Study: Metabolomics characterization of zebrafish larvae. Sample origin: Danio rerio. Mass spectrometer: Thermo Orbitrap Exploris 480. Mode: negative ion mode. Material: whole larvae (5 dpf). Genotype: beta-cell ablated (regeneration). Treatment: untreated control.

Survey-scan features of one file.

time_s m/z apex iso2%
111 425.258 2.7e5 -
111 508.318 2.5e5 -
111 266.588 2.4e5 -
111 310.947 2.3e5 -
111 328.921 2.3e5 -
111 168.989 2.2e5 -
111 481.300 1.6e5 -
111 609.328 1.6e5 -
111 379.156 1.6e5 -
111 379.060 1.6e5 -
111 252.073 1.4e5 -
111 307.065 1.4e5 -
111 738.416 1.3e5 -
111 469.284 1.3e5 -
111 77.793 1.0e5 -
111 425.109 8.5e4 -
112 283.137 5.7e5 -
112 309.154 3.5e5 -
112 295.137 1.9e5 -
112 172.007 1.2e5 -
113 269.122 4.8e5 -
113 242.070 2.5e5 -
113 255.106 1.8e5 -
113 212.979 1.5e5 -
113 247.574 1.5e5 -
113 183.005 1.2e5 -
113 355.195 5.3e5 -
113 307.159 2.7e5 -
113 307.039 2.6e5 -
113 283.101 1.8e5 -
113 485.280 1.8e5 -
113 269.085 1.3e5 -
113 462.268 1.2e5 -
113 442.256 9.8e4 -
113 349.889 9.5e4 -
113 103.015 8.9e4 -
113 115.040 8.6e4 -
114 292.029 6.3e5 -
114 495.315 5.9e5 -
114 507.315 5.7e5 -
